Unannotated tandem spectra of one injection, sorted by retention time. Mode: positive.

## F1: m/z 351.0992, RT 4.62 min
54.9711 12
57.0210 29
69.0341 15
73.0930 8
80.8691 30
83.0090 31
84.9511 13
87.0090 9
91.0080 44
96.9320 8
99.0570 100
100.0530 55
102.1380 16
123.0520 29
142.1641 30
144.8870 11
158.9091 7
202.1030 18
206.0630 9
216.8591 17
223.2231 10
230.0691 34
236.9930 14
246.1090 9
264.8190 14
266.9741 7
272.0540 15
283.9930 10
292.9550 7
294.9501 18
302.7541 15
307.2120 18
310.9170 11
325.0751 17
335.0871 27
346.1550 8

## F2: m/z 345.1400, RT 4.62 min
62.0230 7
80.9361 7
84.0720 3
87.0100 7
91.0281 3
99.0400 17
101.1260 4
102.0741 100
102.9461 4
107.8730 11
123.1530 31
128.0780 6
142.0441 3
145.0180 17
156.9000 2
171.1620 3
184.0210 6
187.9930 5
188.9490 9
199.1101 3
201.9740 2
203.9960 27
204.9760 15
206.1070 21
221.9191 37
222.2500 31
223.0980 58
246.1300 76
256.0680 3
257.9850 3
268.8020 3
272.3380 2
277.8690 4
283.0231 2
290.1831 3
328.2300 11

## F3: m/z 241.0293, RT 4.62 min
54.9290 3
56.9420 3
58.0431 6
81.0851 8
84.9520 4
86.0270 40
88.1140 3
90.8720 3
94.9800 3
97.0360 4
99.0280 3
102.0390 4
107.0960 3
114.1250 15
122.1130 3
123.0050 8
126.1031 52
128.0350 3
129.9750 6
145.1340 2
157.9870 100
159.9290 37
164.0480 14
175.9750 35
178.0030 4
185.9500 2
188.0611 2
191.1091 2
193.9710 2
198.0981 2
199.9551 2
202.0310 5
213.9440 17
216.0690 71
223.8930 3
234.0100 11

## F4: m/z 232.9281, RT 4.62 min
54.9300 15
56.9790 100
58.9970 76
69.0201 26
81.0030 19
83.0780 19
85.0660 25
90.9800 14
95.0641 24
97.0590 18
107.0381 17
119.0390 17
120.9370 33
136.9261 14
145.1000 32
146.9770 15
148.9220 29
150.9360 28
159.0680 69
163.0600 14
166.9360 13
167.8200 29
173.1610 33
175.1130 27
176.9480 29
186.9290 28
189.1571 15
191.1310 29
202.7880 13
204.0150 16
204.7880 29
205.1380 38
205.9901 16
207.2290 23
215.0211 63
230.9660 13

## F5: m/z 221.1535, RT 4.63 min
54.8910 5
57.0320 2
72.9700 25
74.0280 2
74.9870 8
81.0340 3
89.0261 2
91.0380 16
91.9891 3
93.0090 9
95.0111 3
97.1101 2
100.0800 8
107.0940 4
121.0830 4
138.9970 4
148.9910 100
177.0251 8
178.9820 2
204.0630 3
205.0031 23
209.0210 11

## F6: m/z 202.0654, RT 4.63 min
54.9830 2
56.9500 2
57.9540 3
61.9400 15
73.0070 1
81.0150 2
84.1181 10
85.0301 5
97.0361 1
99.0400 6
101.0540 4
102.0130 44
114.1100 4
115.1441 5
123.0870 5
128.0431 1
144.9910 17
146.0740 3
172.0490 1
184.0810 2
202.0640 100

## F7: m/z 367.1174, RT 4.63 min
58.9050 21
73.0280 3
84.9330 16
88.0870 3
91.0261 3
91.9790 3
101.0500 100
140.8670 4
142.1091 3
145.1150 2
155.0221 2
183.7990 3
187.8071 4
200.0060 3
202.2550 2
203.1970 2
205.1380 2
225.9660 32
227.0470 33
244.0951 49
245.0970 65
246.7360 4
251.8990 4
262.2330 4
263.7401 2
271.0271 2
297.0721 3
326.6960 3
327.1370 3
350.3610 2
351.2231 3

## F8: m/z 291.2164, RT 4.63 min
56.9460 82
59.0250 25
71.0610 21
71.8800 12
76.9990 12
81.0010 27
85.1070 22
91.0180 13
94.9240 11
100.0460 16
101.0010 29
107.0570 17
108.9590 20
121.0090 100
133.0331 11
135.0440 28
147.0840 17
149.0391 13
152.9430 15
160.9810 17
162.8000 11
178.9900 36
186.9420 12
192.9040 11
196.8120 17
197.1610 30
202.0890 32
212.8540 30
215.1481 14
220.0920 33
222.8800 13
230.9140 18
245.0491 18
247.1010 16
249.8791 19
273.0240 17

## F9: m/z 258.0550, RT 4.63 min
43.9801 6
57.0100 14
57.9260 80
67.0591 4
69.0320 5
69.9600 6
70.9041 7
83.9760 13
84.8710 4
95.0021 7
99.1101 9
100.1080 11
102.1360 4
104.1310 8
109.0780 4
111.1081 8
116.9391 6
121.0730 6
123.1360 19
125.0091 6
157.9931 9
169.1031 5
174.0090 7
176.9420 4
184.1231 14
185.8290 5
195.1140 4
201.9300 37
203.1670 5
211.8310 12
212.1630 19
217.0670 8
229.9720 100
237.8251 5
240.0750 6
250.0841 6

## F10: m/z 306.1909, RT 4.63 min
57.0431 5
58.9240 3
73.0240 8
81.0201 3
84.0890 3
84.9141 4
99.0380 100
101.0341 3
102.0680 2
106.9090 2
111.0800 3
123.1661 2
143.0700 3
163.8400 26
164.1741 18
165.0180 53
170.9420 4
182.9381 31
201.0230 4
204.2341 4
214.1861 3
217.1140 2
226.9631 4
227.2890 3
244.1610 3
246.2331 2
260.1211 3
288.1110 7
288.9390 2

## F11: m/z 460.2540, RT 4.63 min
72.9811 27
74.0911 5
84.0810 6
91.0040 20
91.8871 5
102.0730 10
148.8741 47
150.0121 25
159.0461 12
166.9991 60
167.9430 22
215.0881 6
216.1520 49
220.9841 33
222.0560 57
225.0450 100
226.0650 69
227.1330 7
227.8530 6
239.0251 55
240.1130 43
246.1260 29
281.1481 13
282.0301 12
295.1160 6
295.8950 8
296.2470 14
299.0280 56
300.0811 85
314.2141 5
319.9090 5
354.6980 5
356.0530 9
360.2511 23
368.8701 5
370.2020 13

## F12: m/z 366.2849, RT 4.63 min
56.9671 100
85.0610 4
88.0960 25
90.8710 7
94.0830 8
101.1350 81
115.0461 36
117.0361 11
135.1090 11
142.0550 24
143.0280 9
157.0840 33
164.0040 23
175.1080 20
176.9331 13
184.9280 12
187.1471 10
190.0080 9
192.8650 11
193.2070 6
223.1781 7
225.1660 22
242.8290 13
247.1230 18
248.1390 6
269.8540 7
272.2320 9
286.0530 9
290.9051 11
295.0181 10
310.3530 11
318.0981 9
322.9440 5
330.9680 10
338.2811 13
364.3160 11

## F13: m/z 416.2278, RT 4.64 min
70.9180 15
73.0720 14
73.9870 7
80.0040 3
85.0381 9
91.1200 14
98.9300 11
111.0601 27
119.1010 57
120.0420 22
128.9800 18
135.0770 6
146.9491 7
158.9420 17
160.0000 4
161.8630 9
176.1260 12
192.1551 3
202.0540 46
216.0891 100
241.8811 5
255.1760 7
259.0341 3
274.1761 8
275.0290 5
288.8331 3
292.9600 5
307.3030 6
315.9860 3
330.0010 4
344.8260 10
345.1380 9
345.9570 32
346.9731 3
399.4271 5
406.1710 3

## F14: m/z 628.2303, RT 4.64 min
73.0711 28
148.9931 39
166.9911 27
168.9171 22
221.1011 22
222.1930 28
222.9951 72
223.9090 43
224.8290 19
225.2120 40
225.9050 34
227.0011 56
230.8630 33
239.1241 100
240.1251 67
240.8390 91
241.1570 55
241.9920 23
243.0700 23
245.2120 18
282.8330 24
296.0991 29
297.2250 67
298.1461 32
299.1880 21
299.8120 19
300.9730 24
301.8820 22
315.2000 21
355.0301 47
356.2001 36
357.0470 31
359.2400 20
424.2870 17
476.3121 20
552.9460 24

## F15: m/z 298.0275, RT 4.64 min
54.9790 17
56.9650 21
58.9320 8
69.0370 12
70.8770 7
72.9650 30
75.9751 10
87.0581 8
92.0270 19
93.0740 9
96.9420 6
110.0610 7
111.0260 11
121.1161 11
126.1590 7
136.1360 5
156.8730 11
161.8070 6
164.0930 60
189.0501 10
197.1191 9
199.2370 10
216.2311 6
224.0361 5
226.0261 42
227.0161 46
227.9350 85
229.9831 19
234.0271 7
235.8580 9
269.9790 6
280.3040 15
281.1520 11
281.9340 11
284.0251 24
298.0280 100

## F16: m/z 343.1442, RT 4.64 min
57.0420 5
66.9250 6
69.9260 5
73.0111 9
74.0430 6
74.9770 4
81.0520 6
83.0900 5
85.0770 8
86.0130 4
90.9840 16
91.8850 9
102.0770 11
106.0750 12
114.0030 5
123.1511 19
141.9980 4
144.1520 5
147.0010 7
149.0290 8
163.0710 10
163.9581 14
190.2000 4
199.0121 5
202.0900 15
203.0430 100
204.1020 5
219.9641 23
220.9720 26
230.9160 4
244.0620 8
284.0401 5
286.1360 6
291.3110 4
309.1190 4
327.0250 61

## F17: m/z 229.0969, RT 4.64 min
55.0500 6
56.9361 4
69.0011 19
69.9950 3
83.0630 5
88.0311 9
97.0880 4
100.0950 100
100.9331 3
105.0491 2
107.9910 11
109.0250 3
113.9980 15
115.0261 10
123.0540 3
128.9390 2
142.0340 3
151.0460 4

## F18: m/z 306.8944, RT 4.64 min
58.0510 7
58.9540 31
69.0630 15
80.8861 14
85.9861 9
90.9170 100
97.0120 7
98.9770 47
120.9761 47
127.0290 7
141.0191 16
143.0121 17
145.0010 9
148.8240 8
149.1471 15
161.0370 12
162.9760 20
165.0101 9
165.8780 16
170.9101 91
184.0320 27
200.8190 10
202.0710 28
205.0511 10
213.1330 44
221.2151 8
233.2370 12
238.0790 9
238.7790 7
247.1531 12
251.1260 15
258.9420 8
261.1481 18
271.2411 9
274.8321 7
279.0640 11

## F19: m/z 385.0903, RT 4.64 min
73.0351 27
91.0261 22
99.0320 7
102.1070 48
102.9710 8
127.9820 7
149.0311 17
150.0210 10
167.0571 21
168.0351 9
184.1600 12
201.9590 7
203.0431 7
221.0250 26
222.0540 33
225.1030 96
225.9601 100
226.8750 7
227.9191 15
234.8780 7
239.1020 27
240.0520 49
244.9361 10
284.2271 6
285.2610 13
286.0021 7
294.9181 8
295.8420 8
296.2390 14
299.0050 10
299.3620 10
300.0310 42
314.0970 6
315.7161 8
335.3511 6
335.7610 12

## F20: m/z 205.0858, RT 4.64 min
54.9900 33
56.9950 46
59.0190 21
66.9970 41
68.9680 24
72.9930 64
81.0501 31
83.0020 21
85.0900 19
87.0971 14
91.0420 28
92.9940 22
95.0220 37
97.0701 16
100.0880 24
103.0621 14
105.0220 57
107.1050 51
110.9841 22
119.1240 28
121.0040 45
123.0510 75
124.9130 31
133.0650 70
135.0651 14
137.1461 21
147.0630 69
149.0410 47
150.9221 42
161.0140 59
162.8360 18
164.9590 21
168.9951 22
178.9010 22
189.0671 100
197.0240 37

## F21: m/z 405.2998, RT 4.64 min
57.0440 31
71.0750 100
109.1410 11
116.9240 12
127.1461 12
149.0290 60
150.9350 21
151.9570 22
163.0081 12
222.0121 32
222.9411 34
223.8710 35
224.9281 38
226.0240 44
226.9190 40
227.2450 35
228.2590 28
239.3010 32
240.2311 18
241.1150 27
242.0881 53
245.2780 11
284.9220 16
296.1651 19
297.1310 24
297.9140 14
298.2410 24
299.2111 24
300.0350 32
301.9010 20
305.7460 13
314.1330 12
315.9580 38
344.9550 16
361.3801 16
386.9840 19

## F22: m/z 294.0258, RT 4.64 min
56.9060 3
58.8910 6
73.0311 26
74.0081 12
87.0670 7
91.0120 27
91.9581 11
225.0320 53
226.0760 100
227.0520 7
227.9560 16

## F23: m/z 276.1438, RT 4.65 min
54.9131 8
56.9200 8
58.0350 3
66.9470 3
69.0940 5
80.9910 5
84.9300 3
99.0330 47
100.0371 7
110.0251 3
122.9901 12
147.0590 3
148.1441 4
160.0250 6
162.9290 3
163.8460 4
165.9120 5
180.9750 4
189.1890 3
196.1161 4
202.0680 7
204.0410 100
204.7691 5
213.1591 4
217.1521 3
220.2170 4
221.9771 76
222.8941 10
230.0130 4
233.9870 3
235.0020 4
240.7701 3
241.2430 4
248.0020 6
249.9441 4
258.2261 6

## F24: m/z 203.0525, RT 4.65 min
54.9640 9
83.0180 7
84.9581 5
87.0280 20
91.0360 7
93.0360 9
95.0301 5
96.1010 2
99.1060 6
100.9620 3
105.0930 7
107.1161 8
109.0181 5
117.0560 3
121.0860 14
123.0640 20
123.9850 13
131.0250 5
132.9860 4
135.0110 9
143.9601 3
145.1001 8
146.1210 10
146.9860 5
149.0291 100
159.1170 7
160.9950 4
163.0050 8
164.0161 9
166.1160 3
174.9540 6
184.9700 2
186.8420 6
187.1931 13
188.0571 9

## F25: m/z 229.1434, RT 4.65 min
54.9810 18
56.9390 5
66.9600 3
69.0711 30
70.0280 3
70.9180 4
73.0170 7
81.1031 4
83.0680 10
85.0300 2
88.0790 7
95.1300 4
97.0970 4
99.0640 4
100.0841 100
101.1130 3
105.0290 4
107.9990 18
109.1480 4
111.0511 6
114.0830 22
115.0670 15
123.0820 3
140.8290 4
142.0580 4
144.9521 2
151.0010 5
168.9951 3
173.1011 2
200.9700 5
211.1041 5

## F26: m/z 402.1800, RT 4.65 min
54.9460 2
72.9480 10
80.9290 2
99.0581 100
100.0561 37
129.0020 6
138.9500 3
142.9170 2
148.9640 14
149.9971 9
156.8931 4
164.0020 2
165.9821 2
166.9440 14
167.9371 4
171.0951 23
185.0380 14
220.9640 16
222.1160 30
225.0681 55
226.0081 56
226.9710 6
228.0210 9
238.9510 35
240.0770 38
280.9731 2
281.9671 6
295.0610 12
296.0721 61
296.6740 3
299.0421 9
299.9531 23
312.9210 3
313.3430 3
314.1060 14
335.0050 3

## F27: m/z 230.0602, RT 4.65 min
54.9970 18
56.9250 8
57.9040 6
69.0360 15
69.9440 12
71.0021 6
83.0551 9
85.0171 8
86.1060 9
88.9340 76
97.0331 8
100.0510 42
101.0360 38
107.0140 8
108.1071 11
109.0881 15
113.9960 15
114.9760 12
115.9481 7
134.9761 7
140.9440 10
147.9760 22
172.0590 6
174.0060 21
175.8241 9
183.8030 8
184.1160 9
186.0350 20
188.8571 10
191.9850 22
195.1190 12
202.0110 100
203.9980 12
211.8490 31
212.1730 34
220.0060 18

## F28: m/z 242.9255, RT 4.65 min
43.9461 4
54.9420 6
57.0160 16
57.9590 5
62.0611 11
66.9501 5
81.0851 23
83.0460 2
84.0721 9
85.0921 12
95.0700 3
99.0690 2
102.0871 100
113.0400 4
123.0451 39
128.1320 5
143.1060 10
144.9841 9
158.9301 3
162.0780 3
184.0810 3
193.1690 17
202.1181 43
217.0300 2
219.9690 4

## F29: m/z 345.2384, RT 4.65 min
100.0780 2
102.0750 8
204.0170 31
222.0020 100
327.1100 3

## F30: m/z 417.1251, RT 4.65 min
57.0030 8
73.0940 28
74.9280 28
85.0700 9
90.9350 63
92.9430 8
119.1240 9
120.1570 12
142.0440 53
148.9530 13
160.0770 10
204.1310 11
212.9551 10
216.2021 27
216.9140 14
217.2250 12
222.0810 44
228.1200 9
237.2580 12
267.0010 18
275.9411 37
298.8620 10
299.9200 8
303.0410 13
329.1020 9
339.1380 8
345.1241 16
346.1941 15
346.8430 100
347.2940 13
349.0230 21
354.2770 8
364.9541 15
371.1190 22
380.7090 8
400.4120 10

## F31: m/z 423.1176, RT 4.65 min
100.9110 7
102.0460 6
130.0170 5
140.1480 5
158.8990 13
194.9140 6
209.0450 12
212.8730 15
218.8100 5
219.1601 7
224.8911 5
228.2141 11
235.0140 6
247.0620 6
256.7790 6
257.1640 5
270.8390 7
290.8951 7
297.1930 6
298.3480 5
300.1310 100
305.0340 15
308.9451 17
327.0210 6
335.2490 7
341.2900 6
349.2700 6
362.9320 10
363.3641 6
366.7460 5
370.9920 5
372.8640 16
375.3060 5
376.9220 7
381.9200 5
405.3780 5

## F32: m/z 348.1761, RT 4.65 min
54.9230 17
56.9750 11
73.0330 7
81.0830 18
84.0780 6
87.0381 13
89.0571 7
91.0750 6
96.0391 5
99.0040 100
103.0310 6
108.0390 6
108.9471 7
113.0510 48
116.9840 16
122.8800 11
124.0630 5
125.1140 9
142.0890 44
143.0040 19
161.0471 39
163.8820 18
169.0051 29
180.9291 8
184.0150 10
189.0670 11
207.0060 17
221.8630 7
224.0900 40
225.0550 61
239.9850 8
246.1510 7
259.2050 18
291.9360 6
319.8850 6
331.2160 23

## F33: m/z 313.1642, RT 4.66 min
55.0051 79
57.0190 5
79.0680 3
81.0770 48
91.0031 100
91.9970 54
97.1090 3
99.0880 10
148.9630 42
149.9730 34
153.1190 5
225.0901 88
225.9600 5

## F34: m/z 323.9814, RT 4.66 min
57.0291 11
58.9630 38
67.0451 12
69.0910 9
81.1030 34
87.0940 8
100.9971 29
102.0721 9
115.0650 49
123.1350 9
141.1701 7
144.9280 30
154.1320 7
163.9550 41
167.0120 11
182.9150 100
184.0261 8
193.9791 21
201.0881 24
202.1260 46
216.1630 15
218.9990 6
222.1740 11
225.9811 9
228.2070 22
234.9850 7
236.7910 9
237.8650 7
242.0671 22
253.2120 11
269.2140 12
278.0300 6
282.7100 6
285.2120 6
306.1170 9
306.9570 7

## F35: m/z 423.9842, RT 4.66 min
84.0120 4
85.0211 6
99.0981 100
102.0710 10
141.9800 3
143.1170 7
156.9390 7
215.0540 6
273.2421 2
282.8080 10
297.9310 2
300.0840 4
301.0571 10
302.2000 3
302.9950 3
310.3850 3
312.8630 3
323.1230 4
327.8771 4
337.7880 4
343.1030 5
352.0031 6
356.3850 4
360.3130 4
361.2670 2
367.4520 2
369.3591 3
377.8720 4
378.1980 2
383.7750 2
394.8690 4
406.3750 3
407.4241 3

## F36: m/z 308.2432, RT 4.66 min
56.9900 31
58.9191 30
68.8900 7
73.0581 22
89.0930 12
95.0740 9
98.9941 11
99.8880 6
101.0170 100
107.0020 6
111.0580 8
114.8540 6
116.8410 7
120.9360 6
121.9110 15
123.1021 7
129.0260 7
144.8410 9
148.8380 9
158.9680 11
164.1350 12
166.8940 20
171.0010 6
184.9280 19
202.8551 6
203.2110 15
206.1020 6
221.9210 14
231.1030 6
245.1300 7
245.8350 6
248.9670 23
254.1520 10
256.0280 6
290.0900 13
293.3380 8

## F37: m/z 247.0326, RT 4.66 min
54.8971 7
56.9450 3
69.0991 3
81.0870 3
85.9860 2
88.0610 3
100.1320 34
107.0451 3
109.0440 3
115.0770 4
121.0560 3
135.0720 3
145.0621 3
146.9901 2
148.9271 2
167.8290 3
168.1450 3
175.0151 5
177.2030 5
202.1560 2
203.9770 3
205.2411 3
219.0780 7
224.0930 100
229.1911 5

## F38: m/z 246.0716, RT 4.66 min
54.9890 18
69.0530 31
73.0060 9
83.0661 14
84.0170 17
84.9571 17
86.9570 8
94.0721 7
96.9371 9
98.9690 15
101.0380 22
102.1400 24
109.0371 10
111.0340 11
113.9120 8
115.0701 100
123.0510 16
126.9851 6
132.0311 6
141.1080 10
144.8911 7
146.9770 7
150.0270 6
159.9340 6
162.0150 27
164.0770 38
188.9231 10
193.1010 7
201.9251 8
203.9901 44
205.0401 37
211.1940 7
218.0780 12
221.9180 13
222.9840 31
228.0731 6

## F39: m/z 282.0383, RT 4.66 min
56.9370 100
58.9270 87
72.9030 59
74.0020 20
83.0900 31
85.0200 36
86.9800 21
88.0260 18
91.0260 62
96.0500 28
98.0190 20
98.9800 31
114.9411 23
127.0351 21
134.0880 24
141.0470 34
141.9970 76
145.0891 20
149.1480 19
150.1660 72
151.1170 22
165.0481 49
166.9120 25
177.1540 19
183.1321 28
197.1330 31
200.1831 42
203.9380 21
225.2380 19
236.2510 22
240.8331 38
243.9020 24
244.2450 18
264.0821 26
265.8990 58
267.9810 97

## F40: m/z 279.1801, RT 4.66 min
56.9920 17
57.9810 12
58.9090 4
70.1030 2
84.1101 2
86.9560 2
87.9760 3
91.0281 3
101.0441 10
113.1050 3
115.0941 4
123.0910 6
123.9171 3
143.1820 3
149.0040 100
149.9301 98
167.9240 2
184.1041 2
202.0441 3
207.1541 3
216.1661 4
221.1150 2
262.1210 5

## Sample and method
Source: Homo sapiens
MS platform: Orbitrap Eclipse
This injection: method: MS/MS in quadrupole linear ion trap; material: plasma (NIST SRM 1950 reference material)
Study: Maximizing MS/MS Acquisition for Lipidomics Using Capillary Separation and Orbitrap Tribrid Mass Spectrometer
